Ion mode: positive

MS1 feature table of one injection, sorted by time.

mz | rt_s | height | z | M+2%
618.597 | 946 | 4.5e1 | - | -
555.574 | 946 | 2.6e1 | - | -
603.575 | 946 | 2.2e1 | - | -
158.961 | 946 | 2.0e1 | - | -
486.501 | 946 | 1.3e1 | - | -
588.548 | 947 | 4.7e1 | 1 | -
512.518 | 947 | 3.6e1 | - | -
662.652 | 947 | 3.3e1 | - | -
243.888 | 947 | 3.3e1 | - | -
163.994 | 947 | 2.7e1 | - | -
614.557 | 947 | 2.7e1 | - | -
634.639 | 947 | 4.3e1 | - | -
532.479 | 947 | 2.5e1 | - | -
486.335 | 947 | 1.9e1 | - | -
352.198 | 947 | 1.6e1 | - | -
395.218 | 948 | 4.6e1 | - | -
508.480 | 948 | 3.8e1 | - | -
581.578 | 948 | 3.8e1 | - | -
563.542 | 948 | 3.6e1 | - | -
567.573 | 948 | 3.4e1 | - | -
482.473 | 948 | 2.3e1 | - | -
525.516 | 948 | 2.1e1 | - | -
643.594 | 948 | 1.7e1 | - | -
547.504 | 948 | 1.4e1 | - | -
529.379 | 948 | 4.4e1 | - | -
498.502 | 948 | 2.5e1 | - | -
639.684 | 948 | 2.0e1 | - | -
226.953 | 948 | 1.5e1 | - | -
526.532 | 949 | 4.2e1 | - | -
663.674 | 949 | 1.8e1 | - | -
142.988 | 949 | 1.8e1 | - | -
504.465 | 949 | 1.3e1 | - | -
224.985 | 949 | 1.0e1 | - | -
551.544 | 949 | 3.2e1 | - | -
607.597 | 949 | 2.8e1 | - | -
494.467 | 949 | 2.6e1 | - | -
689.666 | 949 | 1.5e1 | - | -
186.150 | 949 | 1.4e1 | - | -
928.241 | 949 | 1.2e1 | - | -
605.577 | 950 | 2.5e1 | - | -
617.599 | 950 | 2.2e1 | - | -
245.884 | 950 | 2.1e1 | - | -
470.469 | 950 | 1.7e1 | - | -
522.502 | 950 | 4.3e1 | 1 | -
648.641 | 950 | 3.9e1 | - | -
560.525 | 950 | 3.8e1 | - | -
658.636 | 950 | 3.5e1 | - | -
600.557 | 950 | 2.9e1 | - | -
539.539 | 950 | 2.6e1 | - | -
427.309 | 950 | 2.1e1 | - | -
610.619 | 951 | 4.6e1 | - | -
634.627 | 951 | 4.4e1 | - | -
534.498 | 951 | 4.4e1 | - | -
661.653 | 951 | 3.0e1 | - | -
621.614 | 951 | 2.9e1 | - | -
623.635 | 951 | 2.9e1 | - | -
142.993 | 951 | 2.6e1 | - | -
631.601 | 951 | 2.1e1 | - | -
532.495 | 951 | 2.1e1 | - | -
597.612 | 951 | 2.0e1 | - | -
301.145 | 951 | 1.8e1 | - | -
114.013 | 951 | 1.2e1 | - | -
140.996 | 951 | 4.8e1 | - | -
672.656 | 951 | 2.2e1 | - | -
436.375 | 951 | 1.8e1 | - | -
682.624 | 951 | 1.8e1 | - | -
117.961 | 951 | 1.6e1 | - | -
456.458 | 951 | 1.1e1 | - | -
607.611 | 952 | 3.1e1 | - | -
617.590 | 952 | 2.3e1 | - | -
498.494 | 952 | 2.1e1 | - | -
583.597 | 952 | 1.9e1 | - | -
547.494 | 952 | 1.8e1 | - | -
514.539 | 952 | 1.5e1 | - | -
716.714 | 952 | 1.2e1 | - | -
454.438 | 952 | 8.1e0 | - | -
574.531 | 952 | 4.6e1 | - | -
526.540 | 952 | 3.7e1 | 1 | 46
664.679 | 952 | 3.3e1 | - | -
591.577 | 952 | 3.0e1 | - | -
486.359 | 952 | 2.1e1 | - | -
649.660 | 952 | 1.8e1 | - | -
484.483 | 952 | 1.4e1 | - | -
570.494 | 952 | 1.1e1 | - | -
142.965 | 952 | 1.1e1 | - | -
165.989 | 953 | 2.0e1 | - | -
158.965 | 953 | 2.6e1 | - | -
561.524 | 953 | 2.2e1 | - | -
558.517 | 953 | 1.9e1 | - | -
559.383 | 953 | 1.2e1 | - | -
624.649 | 954 | 3.8e1 | - | -
635.645 | 954 | 3.2e1 | - | -
652.681 | 954 | 2.6e1 | - | -
691.684 | 954 | 1.6e1 | - | -
102.129 | 954 | 1.6e1 | - | -
397.293 | 954 | 4.6e1 | - | -
565.551 | 954 | 3.9e1 | - | -
241.888 | 954 | 2.4e1 | - | -
649.640 | 954 | 2.3e1 | - | -
700.671 | 954 | 2.0e1 | - | -
